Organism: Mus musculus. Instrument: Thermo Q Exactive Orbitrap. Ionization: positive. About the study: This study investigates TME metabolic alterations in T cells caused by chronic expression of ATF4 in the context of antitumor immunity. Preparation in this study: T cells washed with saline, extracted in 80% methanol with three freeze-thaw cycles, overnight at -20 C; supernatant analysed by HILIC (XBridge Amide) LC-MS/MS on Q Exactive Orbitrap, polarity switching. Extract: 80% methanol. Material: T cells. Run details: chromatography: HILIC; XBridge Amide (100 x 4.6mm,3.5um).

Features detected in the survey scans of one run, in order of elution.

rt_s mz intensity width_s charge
100 142.1223 2.6e4 40 -
100 168.1130 1.8e4 55 -
101 85.0759 3.9e5 10 -
101 163.1327 2.0e5 19 -
101 97.0396 1.7e5 127 -
101 145.0970 1.4e5 9 -
101 180.1591 7.6e4 14 -
101 125.0838 2.9e4 19 -
101 179.0812 1.6e4 16 -
103 197.0006 1.2e5 14 -
103 128.1067 4.4e4 22 -
103 207.1589 3.8e4 17 -
103 197.0918 3.2e4 24 -
103 171.0762 2.4e4 81 -
103 201.1676 2.3e4 54 -
103 138.0546 2.2e4 78 -
103 222.1232 2.0e4 14 -
103 238.0269 2.0e4 12 -
103 254.1493 1.7e4 26 -
103 183.0913 1.7e4 16 -
105 172.0754 2.0e4 21 -
105 269.1855 1.7e4 9 -
106 162.0758 7.4e4 83 -
106 186.1486 6.5e4 83 -
106 187.1438 2.2e4 55 -
106 150.0661 1.8e4 7 -
106 178.1336 1.7e4 60 -
106 241.1178 1.7e4 15 -
106 150.1022 1.6e4 14 -
108 132.0965 2.1e5 28 -
108 129.0659 7.9e4 86 -
108 119.0831 2.3e4 16 -
108 140.0703 1.7e4 19 -
108 123.0997 1.6e4 24 -
108 242.1743 1.6e4 15 -
110 185.0919 6.0e4 85 -
110 163.0977 2.7e4 17 -
110 220.1329 2.0e4 85 -
112 82.0525 3.4e5 29 -
112 85.0759 2.5e5 7 -
112 112.0869 1.8e5 53 -
112 132.1200 6.5e4 28 -
112 123.0791 5.7e4 86 -
112 229.1178 1.9e4 69 -
112 192.0394 1.9e4 54 -
112 132.0811 1.6e4 26 -
113 209.0918 1.1e5 50 -
113 164.0818 2.2e4 50 -
113 135.0027 1.7e4 17 -
113 186.1235 1.6e4 62 -
115 229.1002 1.6e4 19 -
122 320.7158 2.3e4 57 -
122 101.1073 1.6e4 24 -
124 188.8253 2.9e4 59 -
124 222.1234 1.7e4 16 -
124 60.0639 1.6e4 55 -
125 132.0968 1.7e5 22 -
125 144.1493 1.7e4 54 -
125 216.1224 1.6e4 10 -
127 284.9717 4.0e4 14 -
127 60.0558 1.6e4 36 -
129 186.9951 6.9e4 57 -
129 300.9456 4.2e4 54 -
129 81.0476 3.0e4 19 -
129 170.1286 1.8e4 76 -
129 230.8097 1.7e4 40 -
129 81.0528 1.7e4 19 -
129 124.0915 1.7e4 14 -
131 82.0525 3.0e5 104 -
132 204.1230 2.1e4 71 -
134 136.0215 2.0e4 74 -
136 245.1279 4.0e4 81 -
136 144.9818 1.9e4 62 -
136 233.1029 1.7e4 19 -
138 166.0934 2.4e4 19 -
139 336.1924 3.4e4 21 -
139 114.1026 2.3e4 45 -
139 207.1236 1.6e4 23 -
141 205.1696 3.7e5 10 1
141 195.1602 3.5e5 29 1
141 191.1540 1.4e5 21 -
141 140.0680 8.5e4 10 -
141 156.0419 7.2e4 31 -
141 207.1852 5.3e4 26 -
141 194.0921 4.8e4 12 -
141 173.1395 4.3e4 43 -
141 219.1852 3.6e4 31 -
141 236.9149 2.6e4 59 -
141 193.1697 2.0e4 17 -
141 150.1277 1.6e4 23 -
143 244.1188 5.3e4 14 -
143 207.0873 4.4e4 81 -
143 231.1367 3.0e4 7 -
143 289.1865 1.6e4 52 -
144 112.8956 2.7e5 64 -
144 273.1341 5.3e4 9 -
144 304.7419 1.8e4 38 -
146 319.1659 8.6e4 10 -
146 186.8280 3.5e4 62 -
146 224.0876 1.7e4 19 -
148 206.0772 9.5e4 48 -
148 190.0971 9.0e4 7 -
148 118.0820 4.4e4 53 -
148 237.9785 3.7e4 35 -
148 140.0014 2.3e4 43 -
148 260.7604 1.8e4 55 -
150 181.0282 3.2e5 43 1
150 165.0508 3.1e5 45 1
150 222.0546 9.5e4 45 -
150 241.0492 5.1e4 19 -
150 338.1603 2.8e4 16 -
150 277.1044 2.6e4 12 -
150 199.0388 2.2e4 14 -
150 187.1914 2.1e4 10 -
150 203.2227 2.0e4 10 -
150 206.0272 1.8e4 12 -
150 135.0027 1.7e4 24 -
150 160.9013 1.7e4 10 -
151 129.1386 7.6e4 17 -
151 225.0717 4.0e4 19 -
151 119.0832 2.3e4 66 -
151 213.2071 2.2e4 19 -
151 147.1618 2.0e4 14 -
151 184.0453 1.9e4 24 -
151 168.0927 1.8e4 31 -
151 228.8125 1.6e4 54 -
153 222.0048 2.5e4 52 -
153 217.1043 1.9e4 10 -
153 201.1019 1.6e4 16 -
155 94.9296 1.6e4 17 -
155 228.1702 1.6e4 12 -
157 200.0227 3.0e4 28 -
158 83.0628 6.4e4 33 -
160 533.3500 2.3e5 9 -
160 132.0967 2.0e5 70 -
160 497.2785 1.2e5 7 -
160 591.4024 1.0e5 7 -
160 535.2345 9.2e4 7 -
160 551.2088 8.0e4 7 -
160 658.3252 3.8e4 10 -
162 132.0977 1.9e5 41 -
162 417.1255 6.2e4 7 -
162 132.1198 5.0e4 29 -
164 672.3416 4.9e4 12 1
164 387.1361 3.5e4 19 -
165 732.4994 1.6e5 5 -
165 372.2408 1.0e5 7 -
165 403.1100 5.5e4 20 -
165 716.4747 4.9e4 7 -
165 508.3185 3.7e4 10 -
165 684.3940 3.5e4 7 -
165 166.0802 3.0e4 14 -
165 272.1852 2.1e4 79 -
167 718.4837 4.3e5 7 1
167 358.2401 2.6e5 7 1
167 670.4153 2.6e5 7 1
167 701.4569 2.6e5 7 1
167 684.4299 1.3e5 7 1
167 488.3249 5.0e4 7 -
167 725.3972 4.8e4 8 -
167 695.4076 2.1e4 7 -
167 709.4224 1.7e4 7 -
169 656.3996 2.9e5 7 1
169 642.3842 2.7e5 7 1
169 416.2670 2.0e5 7 1
169 711.3817 4.6e4 9 -
169 347.2350 3.8e4 7 -
169 81.0473 2.6e4 17 -
169 80.0368 1.9e4 72 -
169 351.1382 1.9e4 7 -
169 214.1800 1.8e4 8 -
170 645.3953 3.1e5 7 1
170 316.1931 2.8e5 7 -
170 460.2932 1.6e5 9 -
170 628.3681 1.5e5 7 -
170 648.4066 1.4e5 5 -
170 697.3664 4.5e4 12 -
170 373.1202 4.3e4 17 -
172 124.0869 4.0e5 7 -
172 504.3197 1.2e5 9 -
172 375.0786 3.7e4 10 -
172 792.5729 3.5e4 9 -
172 132.1139 3.0e4 78 -
172 359.1052 3.0e4 7 -
172 135.1013 1.6e4 43 -
174 586.2860 4.3e4 7 -
174 219.1854 2.6e4 9 -
174 83.0638 2.4e4 22 -
174 146.1175 1.7e4 9 -
175 675.2590 4.5e5 7 1
175 637.3017 3.7e5 7 1
175 695.3568 2.8e5 7 1
175 668.3098 8.7e4 7 -
175 659.2855 7.5e4 7 -
175 628.1932 6.7e4 7 -
175 83.0629 5.6e4 15 -
175 629.1939 5.3e4 7 -
175 389.0945 4.9e4 17 -
177 104.1069 1.8e5 10 -
177 554.1753 1.6e5 7 -
177 72.7012 9.7e4 7 -
177 138.9383 6.8e4 9 -
177 701.4072 5.8e4 8 -
177 572.2701 5.7e4 7 -
177 705.3336 3.4e4 7 -
177 132.1205 3.0e4 10 -
179 120.9662 2.5e5 18 -
179 104.9923 7.8e4 53 -
179 721.5052 7.0e4 7 1
179 146.0187 5.7e4 8 -
181 242.1495 4.9e4 84 -
182 339.2019 3.8e5 8 -
182 407.3008 3.4e5 13 1
182 430.2434 2.6e5 8 -
182 392.2537 2.0e5 10 -
182 537.5352 1.7e5 12 -
182 520.5081 1.4e5 12 -
182 207.1127 1.2e5 36 -
182 510.4878 1.2e5 8 -
182 200.1029 9.2e4 39 -
182 131.1292 8.6e4 111 -
184 85.5021 3.2e5 8 -
184 493.3383 2.7e5 8 -
184 421.3166 2.1e5 12 -
184 98.5708 1.9e5 8 -
184 386.2085 1.3e5 7 -
184 352.3203 1.0e5 7 -
186 393.3275 4.0e5 8 -
186 414.3207 4.0e5 5 -
186 394.3523 3.2e5 7 -
186 424.3637 3.0e5 7 -
186 380.3369 3.0e5 7 -
186 393.1989 2.9e5 8 -
186 438.3777 2.7e5 8 -
186 159.1128 2.4e5 103 -
186 361.2341 2.3e5 8 -
186 350.3266 1.9e5 8 -
186 291.1925 1.8e5 12 -
186 608.4729 1.4e5 7 -
186 449.3479 1.1e5 20 -
186 235.1326 9.9e4 12 -
186 182.0923 9.1e4 13 -
186 87.7175 9.1e4 7 -
186 94.0637 8.6e4 13 -
187 479.2761 3.8e5 7 -
187 269.1648 2.3e5 10 -
187 413.2549 2.1e5 8 -
187 518.3109 1.8e5 10 -
187 809.5633 1.6e5 12 -
187 226.1184 1.6e5 129 -
187 565.5662 1.5e5 13 1
187 566.5496 1.3e5 13 -
187 202.9692 4.9e4 42 -
189 512.4151 4.0e5 5 -
189 300.1985 3.3e5 5 -
189 526.4316 2.5e5 5 -
189 468.3890 2.3e5 7 -
189 570.4567 2.0e5 5 -
189 407.2657 1.3e5 8 -
189 648.6282 1.2e5 12 -
189 212.1027 8.4e4 138 -
189 259.1763 7.6e4 48 -
190 556.4413 2.6e5 5 -
190 163.1116 2.2e5 7 -
190 335.2211 2.0e5 7 -
190 577.3714 1.8e5 5 -
190 132.0966 1.4e5 21 -
190 376.3046 1.4e5 7 -
190 274.0838 1.3e5 5 -
190 672.5239 8.7e4 7 -
190 95.0239 8.7e4 130 -
190 409.1746 5.2e4 7 -
192 267.1225 3.5e5 8 -
192 800.3866 2.6e5 7 -
192 600.4677 2.6e5 7 -
192 121.0649 2.1e5 8 -
192 426.3185 1.5e5 5 -
192 343.1884 1.2e5 10 -
192 217.1547 9.1e4 8 -
192 150.0760 5.8e4 34 -
192 244.1542 5.6e4 8 -
192 286.2011 5.2e4 22 -
192 290.1958 3.9e4 14 -
194 344.2615 2.9e5 7 -
194 330.1574 2.3e5 8 -
194 418.2221 1.2e5 10 -
194 256.1543 8.9e4 5 -
194 506.2748 6.6e4 10 -
194 102.0550 5.4e4 34 -
194 133.0794 5.1e4 27 -
194 216.1595 3.8e4 17 -
195 516.2083 3.5e5 9 1
195 374.2432 3.4e5 5 -
195 274.1647 2.7e5 7 -
195 412.1990 1.6e5 7 -
195 533.2352 1.6e5 7 -
195 279.0931 1.4e5 9 -
195 205.1698 1.3e5 18 -
195 351.2385 1.2e5 10 -
195 432.2957 1.0e5 7 -
195 318.1907 7.8e4 27 -
195 353.2322 7.4e4 16 -
195 181.1223 6.3e4 17 -
195 262.1649 6.0e4 16 -
195 145.1336 5.6e4 31 -
195 117.1022 5.5e4 36 -
195 188.1283 5.3e4 24 -
195 269.1747 4.9e4 10 -
195 153.1022 4.8e4 29 -
195 356.2062 4.3e4 8 -
195 202.1550 4.0e4 29 -
197 384.7719 4.4e5 9 2
197 875.5110 3.2e5 7 -
197 898.6074 2.9e5 5 -
197 214.1801 2.8e5 7 -
197 418.1854 2.5e5 7 -
197 337.2231 2.1e5 7 -
197 234.1486 1.1e5 29 -
197 300.1803 9.3e4 17 -
197 272.1493 9.2e4 17 -
197 236.1223 5.9e4 34 -
197 385.1633 5.5e4 9 -
197 316.1752 5.4e4 21 -
197 330.2275 5.3e4 12 -
197 576.3684 5.2e4 7 -
197 384.2375 4.9e4 10 -
197 341.1357 4.2e4 12 -
197 386.2533 4.2e4 21 -
197 185.1285 4.0e4 28 -
197 309.2061 3.9e4 14 -
197 358.2220 3.8e4 19 -
197 102.0913 3.8e4 27 -
199 403.1746 4.5e5 12 -
199 441.1305 3.5e5 10 1
199 286.1648 1.4e5 12 -
199 302.1959 1.3e5 14 -
199 502.3471 1.3e5 5 -
199 288.1804 8.0e4 21 -
199 138.9383 7.5e4 34 -
199 502.1930 6.7e4 7 -
199 332.2065 6.2e4 19 -
199 267.1592 6.0e4 17 -
199 400.2327 4.6e4 9 -
199 118.0903 3.9e4 17 -
199 75.0553 3.4e4 26 -
199 145.0972 3.2e4 19 -
199 261.1233 2.7e4 17 -
201 200.1645 1.6e5 26 -
201 393.3067 1.2e5 9 -
201 226.1549 5.4e4 31 -
201 125.0903 3.1e4 17 -
202 60.0446 4.3e5 108 -
202 207.1590 2.1e5 9 -
202 224.1855 1.2e5 9 -
202 546.3735 9.7e4 5 2
202 112.8957 8.5e4 22 -
202 522.2695 7.3e4 14 -
202 448.2326 6.9e4 10 -
202 260.1492 4.3e4 14 -
202 132.1190 3.8e4 26 -
202 242.1749 3.3e4 10 -
202 231.1239 3.1e4 19 -
202 130.0499 2.9e4 19 -
202 285.2058 2.9e4 19 -
202 82.0418 2.4e4 17 -
204 180.1018 1.2e5 7 -
204 218.9432 7.7e4 39 -
204 255.1589 5.5e4 14 -
204 329.1356 5.3e4 7 -
204 313.2005 4.7e4 16 -
204 234.9170 4.4e4 14 -
204 215.1276 4.4e4 27 -
204 309.1094 3.9e4 10 -
204 119.0484 3.9e4 17 -
204 302.1593 3.5e4 17 -
204 184.1081 3.2e4 19 -
204 155.1066 3.0e4 15 -
204 141.0910 2.9e4 19 -
204 232.1543 2.8e4 7 -
204 237.1483 2.5e4 9 -
206 401.1590 1.9e5 17 -
206 457.1255 1.6e5 17 -
206 345.1306 1.2e5 7 -
206 290.1597 1.1e5 9 -
206 278.1596 7.1e4 7 -
206 285.1696 7.1e4 9 -
206 123.0806 6.3e4 22 -
206 295.1901 6.0e4 17 -
206 441.1514 5.9e4 14 -
206 501.3528 5.8e4 10 -
206 273.1691 5.5e4 10 -
206 146.0188 4.9e4 24 -
206 372.2376 4.8e4 19 -
206 434.1806 4.3e4 7 -
206 169.0858 4.1e4 9 -
206 213.1483 4.1e4 17 -
206 147.1685 3.7e4 17 -
206 157.0859 3.7e4 16 -
206 297.2058 3.3e4 16 -
206 169.1336 2.7e4 14 -
